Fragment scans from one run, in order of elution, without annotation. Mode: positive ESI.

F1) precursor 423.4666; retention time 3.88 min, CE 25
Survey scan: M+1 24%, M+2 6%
over 50% | 423.4660
up to 5% | 90.9770, 149.0236

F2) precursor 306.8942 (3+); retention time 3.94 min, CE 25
over 50% | 90.9770
5 to 20% | 158.9638, 216.8993, 238.9068, 260.8871, 289.1779

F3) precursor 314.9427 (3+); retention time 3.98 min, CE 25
over 50% | 203.1273, 250.9006, 268.9106
20 to 50% | 259.1902
5 to 20% | 80.9482, 90.9771, 121.1011, 139.1113, 164.9203, 184.8880, 185.1166, 206.9108, 224.9211, 232.8898, 246.8603, 246.9453, 268.9430, 273.9162, 280.2341, 286.9231, 291.9272, 298.2453

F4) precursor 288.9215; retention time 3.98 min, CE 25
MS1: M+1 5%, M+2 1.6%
over 50% | 90.9769, 220.9341

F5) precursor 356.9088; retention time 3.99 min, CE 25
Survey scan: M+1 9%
over 50% | 90.9770, 220.9341
20 to 50% | 288.9211
up to 5% | 158.9639

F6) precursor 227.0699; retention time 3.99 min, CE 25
over 50% | 90.9769
20 to 50% | 84.9601
5 to 20% | 125.9861, 143.9966, 158.9638, 163.0274
up to 5% | 102.9705, 167.0127

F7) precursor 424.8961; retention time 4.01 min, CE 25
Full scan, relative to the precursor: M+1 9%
over 50% | 90.9769, 220.9340, 288.9212
5 to 20% | 133.1011, 356.8482, 379.2513
up to 5% | 80.9482, 96.9220, 149.0232, 158.9639

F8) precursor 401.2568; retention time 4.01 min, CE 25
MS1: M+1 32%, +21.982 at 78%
over 50% | 355.2510, 401.2579
20 to 50% | 299.2246, 373.2609
5 to 20% | 80.9482, 90.9769, 128.9538, 135.0028, 184.8884, 204.0879, 359.0276, 396.2767
up to 5% | 82.9451, 98.9755, 170.0665, 203.0654, 304.9543, 317.2404

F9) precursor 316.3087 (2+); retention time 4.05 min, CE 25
over 50% | 232.9275, 492.4738
20 to 50% | 140.1431, 250.9376, 266.8920, 493.4768, 518.4918
5 to 20% | 90.9771, 155.0698, 204.1309, 214.9166, 252.8954, 255.9441, 270.9061, 273.9541, 519.4928
up to 5% | 232.9016, 235.2040, 248.8823, 260.1942, 279.7646, 292.9849

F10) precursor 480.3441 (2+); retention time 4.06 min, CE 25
over 50% | 308.3302, 326.3404, 480.3433
20 to 50% | 90.9771, 262.9228, 282.9056, 350.8907, 462.3339
5 to 20% | 80.9482, 189.1798, 194.9351, 214.4705, 220.9347, 300.9133, 323.9341, 361.7953, 379.8040, 402.8178, 406.3056, 412.8669, 420.8445
up to 5% | 155.0110

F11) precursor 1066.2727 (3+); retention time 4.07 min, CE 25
over 50% | 586.3099
20 to 50% | 86.0966, 159.0911, 587.3105, 699.3914, 1057.5717
5 to 20% | 90.9771, 158.9626, 214.7773, 410.5276, 422.7229, 573.7707, 700.3936, 764.4171, 770.4341, 800.4670, 840.6136, 871.4750, 958.4902, 1298.6965, 1459.3462, 3088.2866

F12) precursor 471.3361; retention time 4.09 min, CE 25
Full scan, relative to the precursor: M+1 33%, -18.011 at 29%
over 50% | 471.3363
5 to 20% | 90.9769, 116.0526, 172.1152, 220.9341, 282.9043, 288.9218
up to 5% | 80.9480, 128.1430, 209.0064, 286.0340, 294.8812, 300.9184, 334.9127

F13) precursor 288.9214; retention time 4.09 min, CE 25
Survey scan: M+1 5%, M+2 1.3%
over 50% | 90.9769, 220.9340

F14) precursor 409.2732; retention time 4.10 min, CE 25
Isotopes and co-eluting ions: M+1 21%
over 50% | 368.2463
20 to 50% | 340.2514
5 to 20% | 80.9482, 90.9769, 220.9346, 386.2564, 409.2744
up to 5% | 282.9049, 322.2417

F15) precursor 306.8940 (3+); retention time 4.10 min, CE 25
over 50% | 90.9769
20 to 50% | 238.9068
5 to 20% | 158.9638, 216.8989, 260.8884, 289.1790

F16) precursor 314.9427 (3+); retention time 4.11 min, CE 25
over 50% | 203.1271, 250.9005, 268.9106
20 to 50% | 259.1895
5 to 20% | 80.9483, 90.9770, 121.1013, 139.1113, 164.9200, 185.1166, 206.9109, 224.9198, 232.8898, 246.8592, 246.9456, 264.8708, 273.9175, 280.2357, 286.9204, 291.9269, 298.2461
up to 5% | 310.9593

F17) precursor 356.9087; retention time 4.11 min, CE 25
over 50% | 90.9769, 220.9339
20 to 50% | 288.9214
up to 5% | 158.9637, 226.9511

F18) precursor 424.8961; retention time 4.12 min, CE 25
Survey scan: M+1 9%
over 50% | 90.9770, 220.9340, 288.9213
5 to 20% | 356.2250, 379.2498, 384.2190
up to 5% | 95.0860, 158.9638, 226.9516, 328.8654, 356.8482

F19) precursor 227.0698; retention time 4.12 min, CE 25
over 50% | 90.9769
5 to 20% | 84.9601, 125.9861, 143.9965, 158.9637
up to 5% | 163.0271

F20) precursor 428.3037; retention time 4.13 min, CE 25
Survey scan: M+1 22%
over 50% | 368.2463
20 to 50% | 90.9769, 382.2707
5 to 20% | 80.9483, 82.9453, 106.0863, 220.9337, 340.2519, 359.0287, 386.2582, 409.2746, 428.3091
up to 5% | 164.9204, 288.9228, 301.8456, 322.2401, 336.8864, 354.8955

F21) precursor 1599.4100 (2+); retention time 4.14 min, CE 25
over 50% | 586.3068
20 to 50% | 699.3916, 2395.1462
5 to 20% | 158.4987, 175.1195, 215.0257, 259.8539, 305.1739, 958.4882, 1426.9856

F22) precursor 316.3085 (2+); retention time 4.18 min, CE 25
over 50% | 232.9277, 492.4739
20 to 50% | 140.1431, 250.9378, 266.8922, 270.9049, 316.3130, 493.4763, 518.4887
5 to 20% | 90.9769, 118.9716, 155.0704, 204.1312, 214.9173, 214.9406, 252.8959, 255.9440, 268.9101, 299.2551, 519.4916
up to 5% | 250.9071, 263.2374

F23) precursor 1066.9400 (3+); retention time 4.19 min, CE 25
over 50% | 586.3085
20 to 50% | 86.0969, 159.0915, 587.3113, 699.3977, 770.4270, 958.5054
5 to 20% | 90.9770, 120.0806, 158.9636, 213.9689, 213.9929, 651.3457, 700.3938, 764.4277, 781.4441, 871.4738, 959.5075, 1057.5604, 1058.5813, 1171.6445, 2252.7527

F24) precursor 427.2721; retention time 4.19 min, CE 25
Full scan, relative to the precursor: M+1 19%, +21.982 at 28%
over 50% | 381.2666
20 to 50% | 90.9770, 427.2680
5 to 20% | 80.9479, 220.9338, 288.9203, 325.2420
up to 5% | 161.0300, 203.1261, 232.9267, 307.2315, 336.8879, 386.2328

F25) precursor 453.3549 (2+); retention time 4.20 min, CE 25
over 50% | 453.3572
20 to 50% | 90.9771, 95.0857, 282.9046, 370.2794, 388.2898
5 to 20% | 80.9481, 81.0702, 102.1278, 141.0902, 149.0237, 163.1327, 213.9777, 220.9344, 239.2379, 288.9218, 300.9163, 316.8678, 318.1984, 352.2726, 362.8836, 435.3308

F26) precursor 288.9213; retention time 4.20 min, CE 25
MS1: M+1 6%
over 50% | 90.9769, 220.9340

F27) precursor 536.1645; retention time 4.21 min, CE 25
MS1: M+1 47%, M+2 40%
over 50% | 299.0610
20 to 50% | 90.9770, 330.8438, 415.0352
5 to 20% | 80.9483, 149.0450, 167.0550, 220.9336, 239.0953, 262.9233, 281.0518, 344.9756, 359.0302, 395.3521, 467.8203, 489.8086, 503.1078
up to 5% | 91.0573, 310.1618, 344.8990, 381.7962, 435.8549

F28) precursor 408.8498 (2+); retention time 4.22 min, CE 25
over 50% | 368.2464
5 to 20% | 80.9482, 90.9769, 340.2516, 340.8638, 386.2562, 428.3023
up to 5% | 278.8930, 282.9039, 350.8909

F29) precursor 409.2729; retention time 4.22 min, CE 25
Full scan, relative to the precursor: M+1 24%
over 50% | 368.2465
20 to 50% | 340.2516
5 to 20% | 80.9483, 90.9770, 220.9340, 386.2568, 409.2721
up to 5% | 282.9044, 322.2411, 340.8645

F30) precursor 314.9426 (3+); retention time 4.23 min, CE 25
over 50% | 203.1274, 250.9003, 268.9110
20 to 50% | 259.1899
5 to 20% | 80.9482, 90.9769, 121.1014, 139.1115, 164.9200, 184.8890, 185.1171, 215.2112, 224.9218, 232.8898, 246.8603, 246.9449, 264.8702, 273.9153, 280.2342, 286.9218, 291.9269, 298.2448

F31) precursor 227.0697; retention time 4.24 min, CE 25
over 50% | 90.9769
20 to 50% | 84.9600
5 to 20% | 125.9862, 143.9965, 158.9638
up to 5% | 102.9703, 163.0274, 167.0121

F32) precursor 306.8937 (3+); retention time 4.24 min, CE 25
over 50% | 90.9769
5 to 20% | 158.9635, 216.8985, 238.9068, 260.8879, 289.1787

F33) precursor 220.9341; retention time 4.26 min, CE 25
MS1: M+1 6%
over 50% | 90.9769

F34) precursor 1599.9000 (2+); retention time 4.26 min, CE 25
over 50% | 586.3074
20 to 50% | 587.3104
5 to 20% | 127.5774, 175.1174, 214.9094, 301.2090, 668.3694, 679.7308, 699.3821, 770.4203, 1099.6145, 1121.7202, 1298.7231

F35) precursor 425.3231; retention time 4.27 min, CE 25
over 50% | 90.9769, 220.9339, 288.9212, 425.3222
5 to 20% | 95.0855, 298.8763, 384.2234
up to 5% | 80.9481, 226.9502, 295.9544, 298.9163, 356.8487, 357.9271

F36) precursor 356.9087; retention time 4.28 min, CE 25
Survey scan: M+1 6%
over 50% | 90.9769, 220.9340
20 to 50% | 288.9213
up to 5% | 158.9639

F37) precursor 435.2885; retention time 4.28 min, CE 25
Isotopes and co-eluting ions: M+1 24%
over 50% | 394.2619
20 to 50% | 90.9770, 366.2676
5 to 20% | 80.9482, 220.9343, 282.9056, 348.2552, 435.2894
up to 5% | 236.9274, 350.8927, 389.2870

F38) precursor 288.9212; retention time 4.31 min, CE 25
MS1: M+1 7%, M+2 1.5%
over 50% | 90.9769, 220.9340

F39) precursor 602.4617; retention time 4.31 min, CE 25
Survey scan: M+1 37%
over 50% | 602.4612
20 to 50% | 300.2887
5 to 20% | 256.2628
up to 5% | 80.9478, 88.1123, 90.9765, 118.9151, 175.0815, 220.9339, 262.9221, 264.1348, 301.2104, 330.9104, 398.8987, 475.8070, 493.1392, 535.1274, 540.4251

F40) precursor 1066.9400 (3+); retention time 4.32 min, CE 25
over 50% | 586.3080
20 to 50% | 159.0913, 587.3121, 699.3949
5 to 20% | 86.0967, 175.1191, 669.3844, 700.3981, 764.4274, 770.4250, 771.4261, 772.4461, 801.4626, 871.4721, 872.4734, 958.5095, 959.5051, 999.2058, 1057.5668, 1058.5702, 1299.7231, 2444.1504

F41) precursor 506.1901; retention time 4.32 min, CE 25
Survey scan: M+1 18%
over 50% | 90.9769
20 to 50% | 220.9342
5 to 20% | 288.9211, 301.2111, 488.4796, 506.1908
up to 5% | 80.9479, 164.9199, 250.2526, 289.9261, 438.8743

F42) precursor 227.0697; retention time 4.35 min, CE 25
over 50% | 90.9769
20 to 50% | 84.9601
5 to 20% | 125.9861, 143.9966, 158.9637
up to 5% | 102.9705, 163.0273, 167.0125

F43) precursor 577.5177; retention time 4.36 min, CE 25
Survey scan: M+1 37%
over 50% | 577.5143
20 to 50% | 95.0857
5 to 20% | 81.0701, 83.0859, 85.1011, 90.9766, 97.1013, 109.1014, 111.1167, 121.1004, 123.1163, 184.0728, 239.2354, 265.2514
up to 5% | 93.0697, 104.1071, 135.1163, 149.1315, 165.1636, 216.1447, 288.9194, 355.0690

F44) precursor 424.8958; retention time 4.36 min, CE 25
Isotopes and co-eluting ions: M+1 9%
over 50% | 90.9769, 220.9340, 288.9212
5 to 20% | 356.8483
up to 5% | 80.9481, 95.0855, 96.9217, 113.0597, 133.0852, 158.9628, 226.9514, 239.1475, 328.8632, 366.2669, 374.8555

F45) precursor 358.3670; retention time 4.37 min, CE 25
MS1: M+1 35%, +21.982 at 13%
over 50% | 358.3673
5 to 20% | 90.9770
up to 5% | 80.9483, 101.0417, 116.0522, 161.0178, 168.9644, 170.9568, 179.0289, 216.1331, 220.9344, 221.9371, 222.9372, 226.2526, 254.2822, 281.2097, 289.9244, 298.8770, 339.9038, 340.3568

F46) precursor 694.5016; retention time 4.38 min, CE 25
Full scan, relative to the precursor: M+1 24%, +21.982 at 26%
over 50% | 184.0729
5 to 20% | 694.5015

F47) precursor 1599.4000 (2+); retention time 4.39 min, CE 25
over 50% | 586.3054
20 to 50% | 90.9769, 213.9729, 213.9956, 301.8076, 587.3118
5 to 20% | 75.6094, 83.0267, 141.4853, 175.1182, 200.7100, 355.2401, 612.9830, 621.5635, 770.4356, 1198.9375, 1406.5330, 2481.3584, 2682.8418

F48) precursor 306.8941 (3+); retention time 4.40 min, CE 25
over 50% | 90.9769
5 to 20% | 158.9635, 216.8994, 238.9068, 260.8886
up to 5% | 289.1793

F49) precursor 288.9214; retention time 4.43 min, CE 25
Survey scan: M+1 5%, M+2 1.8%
over 50% | 90.9769, 220.9340

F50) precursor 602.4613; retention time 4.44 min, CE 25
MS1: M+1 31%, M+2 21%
over 50% | 602.4602
20 to 50% | 300.2889
5 to 20% | 90.9767, 262.9211
up to 5% | 80.9480, 83.0850, 191.9449, 288.9225, 301.8084, 330.9077, 398.8949, 426.0648, 454.8489, 540.4154

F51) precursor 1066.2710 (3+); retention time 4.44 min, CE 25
over 50% | 586.3089
20 to 50% | 86.0969, 159.0914, 587.3104, 699.3907
5 to 20% | 85.8883, 90.9769, 183.9525, 215.2941, 223.0811, 571.3757, 663.2759, 958.5054, 959.5202, 1057.5695, 2252.6777

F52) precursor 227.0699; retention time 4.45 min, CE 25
over 50% | 90.9769
20 to 50% | 84.9600
5 to 20% | 125.9861, 143.9965, 158.9637, 163.0271
up to 5% | 102.9703, 167.0122

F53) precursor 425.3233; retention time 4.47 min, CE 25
over 50% | 425.3226
20 to 50% | 90.9769, 220.9340, 288.9213
up to 5% | 80.9481, 85.1015, 95.0856, 158.9634, 215.0831, 288.9586, 298.8770, 357.9242, 357.9952

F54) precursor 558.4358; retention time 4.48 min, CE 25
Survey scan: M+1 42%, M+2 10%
over 50% | 558.4352
20 to 50% | 256.2628

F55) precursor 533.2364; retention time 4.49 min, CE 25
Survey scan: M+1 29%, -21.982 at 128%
over 50% | 90.9769, 465.2491
20 to 50% | 198.9883, 329.2411, 391.2119, 459.2004
5 to 20% | 80.9481, 266.9758, 282.9040, 409.2240, 419.2439, 431.2044
up to 5% | 88.9976, 166.9626, 220.9341, 350.8925, 432.2393

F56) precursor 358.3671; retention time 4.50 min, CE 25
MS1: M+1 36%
over 50% | 358.3673
up to 5% | 80.9482, 90.9769, 139.1780, 161.0177, 168.9643, 170.9591, 202.8438, 220.9342, 221.9372, 222.9331, 248.8986, 298.8776, 330.8935, 340.3574

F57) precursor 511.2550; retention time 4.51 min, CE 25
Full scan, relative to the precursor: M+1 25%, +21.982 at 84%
over 50% | 465.2490
20 to 50% | 198.9886, 391.2118
5 to 20% | 90.9768, 381.2973, 419.2438, 432.2390
up to 5% | 97.0262, 306.8940, 409.2209, 455.2183

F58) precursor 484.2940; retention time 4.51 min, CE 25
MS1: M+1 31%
over 50% | 341.2356, 443.2670
20 to 50% | 323.2250, 397.2614
5 to 20% | 359.2460, 364.2509
up to 5% | 383.2827, 415.2723, 438.2879, 484.2938

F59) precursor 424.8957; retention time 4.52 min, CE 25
over 50% | 90.9769, 220.9340, 288.9213
5 to 20% | 341.2349

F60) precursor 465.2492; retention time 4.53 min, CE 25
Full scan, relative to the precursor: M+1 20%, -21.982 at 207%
over 50% | 198.9887, 391.2123, 465.2501
20 to 50% | 90.9769, 97.0263
5 to 20% | 80.9482, 166.9629, 180.9786, 220.9348, 282.9047, 341.2348, 409.2218, 419.2451, 432.2409, 451.2728
up to 5% | 75.1000, 109.1015, 184.9738, 328.8900, 350.8911, 391.2686, 435.3581

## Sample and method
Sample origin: Homo sapiens
MS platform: ABI Sciex 6600 TripleTOF
Strain: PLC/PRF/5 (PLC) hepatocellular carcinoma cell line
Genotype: wild type
Material: Cultured cells
Run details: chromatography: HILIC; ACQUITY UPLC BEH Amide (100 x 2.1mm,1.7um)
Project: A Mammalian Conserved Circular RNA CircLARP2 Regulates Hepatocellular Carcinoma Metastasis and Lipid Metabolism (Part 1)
